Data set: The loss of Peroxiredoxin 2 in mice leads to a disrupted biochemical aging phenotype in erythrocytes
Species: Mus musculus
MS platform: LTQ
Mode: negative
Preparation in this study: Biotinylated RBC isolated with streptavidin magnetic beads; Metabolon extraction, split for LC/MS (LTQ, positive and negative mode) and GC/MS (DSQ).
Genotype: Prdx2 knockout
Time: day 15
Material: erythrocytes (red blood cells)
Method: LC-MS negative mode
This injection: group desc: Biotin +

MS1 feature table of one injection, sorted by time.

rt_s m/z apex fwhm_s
8 156.2 1.5e3 4
9 294.9 1.0e3 9
9 328.9 1.0e3 6
10 259.2 9.6e2 2
10 246.9 1.3e3 18
11 237.0 1.1e3 4
11 406.9 1.2e3 9
12 261.0 1.1e3 14
14 300.9 1.2e3 4
14 278.9 9.8e2 5
14 266.4 9.6e2 8
14 286.3 9.3e2 6
14 333.6 1.5e3 10
15 328.7 9.2e2 15
17 270.3 1.1e3 7
17 222.1 9.5e2 2
18 156.2 1.9e3 25
19 329.0 9.9e2 8
20 218.1 1.1e3 8
20 244.5 1.7e3 3
24 261.2 9.2e2 5
25 282.6 1.1e3 6
26 363.2 1.1e3 4
27 260.9 1.1e3 7
27 246.5 9.5e2 4
28 222.1 1.1e3 12
29 294.9 9.5e2 9
29 278.4 9.2e2 3
30 258.6 9.1e2 4
31 316.5 1.3e3 2
32 287.0 2.1e3 3
33 364.8 1.2e4 2
33 805.9 1.3e3 2
33 342.9 1.3e3 2
33 552.9 1.1e3 3
33 572.8 9.6e2 2
33 796.5 2.8e3 3
33 769.0 1.0e3 2
33 169.1 7.9e3 5
33 309.0 4.0e3 3
33 270.4 9.3e2 10
34 432.8 2.1e3 2
34 450.2 1.7e3 3
34 604.8 1.2e3 3
34 240.5 1.0e3 3
34 450.8 1.0e4 2
34 167.1 6.3e3 3
34 464.0 6.3e3 3
34 154.1 4.9e3 4
34 285.0 1.9e3 2
34 377.0 1.7e3 2
34 422.1 1.3e3 2
34 556.8 1.1e3 2
35 522.0 7.0e3 2
35 291.0 6.4e3 2
35 275.0 2.1e3 2
35 579.1 1.8e3 3
35 286.5 1.2e3 3
35 364.2 2.6e3 4
35 284.3 1.7e3 3
36 338.1 9.6e3 3
36 460.6 8.1e3 3
36 259.1 6.9e3 3
36 380.7 5.5e3 2
36 717.6 1.8e3 2
36 436.8 1.5e3 2
36 359.0 1.3e3 2
36 534.8 1.3e3 3
36 548.7 1.1e3 3
36 406.9 9.2e2 2
36 289.1 1.3e4 3
36 117.1 1.0e4 4
36 451.7 8.5e3 2
36 386.9 8.4e3 3
36 168.6 7.8e3 3
36 402.7 4.9e3 2
36 558.6 4.2e3 3
36 562.7 3.1e3 2
36 500.7 2.7e3 3
36 552.6 2.5e3 3
36 647.7 2.2e3 2
36 478.7 2.2e3 3
36 583.7 1.5e3 2
36 440.7 1.2e3 4
36 746.6 1.1e3 2
36 646.8 9.8e2 3
36 745.4 9.8e2 3
36 262.4 9.7e2 5
36 750.5 9.2e2 2
37 333.9 1.0e4 2
37 490.5 9.5e3 2
37 114.4 8.0e3 3
37 294.9 7.6e3 3
37 484.8 7.5e3 3
37 269.1 6.8e3 3
37 588.6 6.3e3 2
37 627.6 4.4e3 3
37 306.8 4.1e3 2
37 220.6 3.8e3 2
37 562.1 3.6e3 2
37 549.5 3.3e3 2
37 576.4 2.5e3 2
37 260.4 2.2e3 4
37 582.7 2.1e3 3
37 631.7 2.1e3 3
37 791.0 2.0e3 2
37 840.0 1.9e3 3
37 637.3 1.8e3 3
37 650.5 1.4e3 3
37 680.5 1.3e3 3
37 686.8 1.2e3 3
37 242.3 1.1e3 2
37 634.6 1.0e3 3
37 529.8 6.4e3 2
37 176.9 5.5e3 3
37 464.8 4.7e3 3
37 741.9 4.2e3 2
37 533.6 4.2e3 2
37 232.1 3.7e3 5
37 619.7 2.0e3 2
37 888.7 2.0e3 3
37 735.6 1.4e3 3
37 414.8 1.4e3 2
37 602.9 1.3e3 2
37 600.6 1.1e3 2
37 748.4 1.1e3 2
37 902.7 9.6e2 2
37 326.3 9.3e2 5
37 603.7 1.1e4 2
37 701.4 4.9e3 2
37 662.8 4.2e3 3
37 553.9 2.7e3 2
37 358.2 2.6e3 3
37 758.5 1.3e3 4
37 446.9 1.2e3 3
37 651.8 1.1e3 2
37 427.6 1.0e3 3
38 904.5 7.1e3 1
38 272.9 5.3e3 3
38 371.1 3.4e3 3
38 598.6 1.9e3 3
38 261.3 1.8e3 5
38 210.1 1.7e3 5
38 560.6 1.5e3 4
38 315.2 1.4e3 4
38 450.8 1.2e3 2
38 311.5 1.1e3 2
38 175.1 9.4e3 3
38 160.1 9.0e3 3
38 244.0 8.6e3 3
38 131.1 8.4e3 4
38 181.1 5.1e3 3
38 258.0 2.9e3 3
38 128.2 2.7e3 2
38 174.1 2.3e3 3
38 401.0 1.8e3 3
38 348.0 1.3e3 2
39 158.2 1.2e4 5
39 355.2 1.2e4 2
39 341.9 8.5e3 2
39 442.1 7.7e3 4
39 148.1 7.2e3 3
39 248.3 5.2e3 2
39 170.1 4.0e3 3
39 246.3 3.4e3 2
39 295.9 3.1e3 2
39 249.1 2.9e3 3
39 156.2 2.9e3 2
39 223.1 2.8e3 2
39 236.1 2.0e3 4
39 279.1 1.1e3 3
39 397.9 1.0e3 2
39 407.4 1.2e4 3
39 330.0 1.2e4 2
39 181.9 1.2e4 2
39 301.1 1.1e4 2
39 291.3 7.9e3 2
39 168.0 7.6e3 2
39 327.1 6.9e3 2
39 380.1 5.1e3 2
39 293.9 3.4e3 4
39 332.0 3.4e3 2
39 297.1 2.3e3 3
39 277.0 1.8e3 2
39 837.4 1.7e3 3
40 199.9 1.1e4 2
40 140.2 9.7e3 2
40 353.5 8.5e3 2
40 253.3 3.3e3 2
40 227.0 1.0e4 6
40 127.1 9.5e3 3
40 395.9 9.0e3 3
40 421.7 9.0e3 2
41 384.0 1.3e4 3
41 422.7 1.2e4 1
41 560.3 1.2e4 3
41 702.4 1.1e4 5
41 342.7 1.1e4 2
41 688.3 1.1e4 4
41 808.5 9.8e3 3
41 256.7 9.7e3 5
41 392.7 9.6e3 5
41 535.4 8.8e3 1
41 714.8 8.1e3 2
41 618.6 1.3e4 4
41 319.7 1.3e4 5
41 639.4 1.2e4 4
41 878.9 1.2e4 5
41 530.8 1.1e4 5
41 282.2 1.1e4 4
41 288.9 1.1e4 4
41 735.1 1.1e4 4
41 590.4 1.1e4 5
41 570.6 1.0e4 4
41 642.4 1.0e4 3
41 823.7 1.0e4 4
41 403.8 9.1e3 3
41 817.5 8.6e3 3
41 116.1 8.5e3 4
41 844.5 8.4e3 4
41 864.0 8.2e3 4
41 258.8 7.3e3 5
41 873.0 6.1e3 3
42 667.2 1.2e4 3
42 731.0 1.1e4 4
42 750.2 1.1e4 4
42 547.4 1.1e4 4
42 505.9 1.0e4 3
42 360.1 1.0e4 5
42 830.4 1.0e4 2
42 727.7 9.9e3 3
42 854.3 9.9e3 3
42 779.5 9.1e3 5
42 668.3 8.5e3 3
42 927.5 8.0e3 3
42 425.4 8.0e3 3
42 308.9 8.0e3 3
42 274.9 7.2e3 5
42 881.4 7.1e3 4
42 169.1 7.0e3 4
42 756.6 1.3e4 3
42 697.9 1.3e4 3
42 684.5 1.3e4 5
42 724.8 1.3e4 5
42 591.0 1.2e4 3
42 835.3 1.2e4 4
42 652.4 1.2e4 4
42 613.7 1.1e4 4
42 497.9 1.1e4 4
42 774.7 1.1e4 4
42 436.7 1.1e4 5
42 770.4 1.1e4 4
42 781.4 1.0e4 4
42 729.7 1.0e4 3
42 941.1 1.0e4 4
42 480.3 9.2e3 3
42 878.4 9.1e3 5
42 777.5 9.1e3 3
42 760.9 8.3e3 3
42 742.7 8.2e3 3
42 798.8 8.2e3 4
42 903.4 8.0e3 4
42 182.3 7.8e3 3
42 929.3 7.6e3 3
42 828.5 6.9e3 4
43 765.1 1.3e4 5
43 552.5 1.3e4 3
43 914.0 1.3e4 4
43 620.2 1.2e4 2
43 751.0 1.2e4 3
43 763.0 1.2e4 3
43 711.1 1.2e4 4
43 764.4 1.2e4 3
43 775.9 1.2e4 3
43 189.1 1.2e4 3
43 813.0 1.2e4 3
43 795.4 1.2e4 4
43 796.3 1.1e4 3
43 408.9 1.1e4 3
43 168.1 1.0e4 3
43 700.6 9.8e3 3
43 748.1 9.6e3 3
43 790.9 9.5e3 4
43 862.4 9.3e3 4
43 604.3 9.3e3 3
43 136.2 8.9e3 3
43 208.0 8.5e3 6
43 803.8 8.5e3 4
43 626.1 8.5e3 3
43 773.4 8.0e3 4
43 585.0 7.0e3 3
43 899.5 6.9e3 4
43 824.5 1.3e4 3
43 758.2 1.2e4 3
43 134.4 1.2e4 4
43 755.7 1.2e4 3
43 821.5 1.2e4 3
43 797.2 1.2e4 2
43 694.6 1.2e4 2
43 507.9 1.1e4 3
43 766.0 1.1e4 4
43 696.1 1.0e4 3
43 834.3 1.0e4 5
43 283.7 1.0e4 3
43 671.6 1.0e4 3
43 832.5 1.0e4 4
43 609.8 9.3e3 4
43 624.8 9.3e3 2
43 846.7 8.8e3 3
43 197.0 7.7e3 2
43 247.7 7.2e3 3
43 473.9 1.2e4 1
43 636.0 1.1e4 2
43 331.1 1.1e4 4
43 709.8 9.4e3 2
43 262.0 8.9e3 4
43 868.1 8.7e3 4
43 397.7 8.5e3 6
43 675.5 8.4e3 6
43 679.8 7.9e3 3
43 174.1 7.2e3 4
44 117.2 1.2e4 4
44 309.9 8.6e3 3
44 382.9 8.3e3 2
44 104.2 6.2e3 8
44 332.8 7.5e3 3
45 128.3 5.1e3 2
45 460.3 2.7e3 2
45 152.1 9.0e3 3
45 257.0 4.9e3 2
45 201.1 4.8e3 2
45 293.5 3.8e3 2
45 194.0 2.0e3 2
46 249.2 7.0e3 3
46 290.1 6.2e3 4
46 180.1 3.0e3 7
46 154.1 1.1e4 3
46 427.7 8.6e3 3
46 214.2 5.8e3 4
46 377.1 5.6e3 3
46 411.8 5.2e3 1
46 401.0 3.1e3 3
46 235.0 2.8e3 3
46 215.1 2.3e3 3
46 191.1 2.3e3 13
46 264.1 1.6e3 2
46 302.9 1.4e3 2
46 612.8 6.6e3 2
46 338.2 5.3e3 3
46 172.2 3.5e3 8
46 341.9 3.2e3 3
46 304.1 2.4e3 3
46 340.4 2.2e3 2
46 403.7 1.7e3 3
46 476.1 1.7e3 4
46 279.4 1.4e3 2
46 362.3 1.2e3 3
46 326.3 9.7e2 3
47 114.2 4.7e3 3
47 341.3 4.1e3 4
47 100.2 3.5e3 23
47 403.2 1.1e3 2
47 551.7 1.1e3 2
47 652.9 3.4e3 2
47 274.0 2.1e3 3
47 369.1 1.8e3 3
47 453.1 1.3e3 3
47 334.8 1.1e3 2
48 429.6 4.2e3 4
48 256.3 2.9e3 7
48 380.0 1.7e3 4
48 451.7 1.4e3 2
48 202.2 1.3e3 6
48 443.1 1.2e3 3
48 445.7 7.5e3 3
48 384.0 4.1e3 3
48 111.3 3.4e3 11
48 693.0 3.2e3 2
48 297.0 1.3e3 5
48 217.9 9.8e2 6
49 141.2 3.8e3 57
49 468.0 3.6e3 3
49 140.1 2.7e3 11
49 282.3 1.9e3 4
49 316.3 1.7e3 9
49 473.2 9.8e2 4
49 274.9 9.6e2 5
50 228.1 1.3e4 3
50 316.7 1.9e3 5
50 312.1 1.3e3 3
50 273.4 1.0e3 3
50 113.1 1.1e4 4
50 234.4 1.2e3 4
50 365.2 1.0e3 9
50 142.2 2.0e3 5
51 350.3 1.5e3 5
51 295.0 9.5e2 5
51 267.1 2.3e3 2
52 524.1 1.0e3 7
52 156.2 2.0e3 10
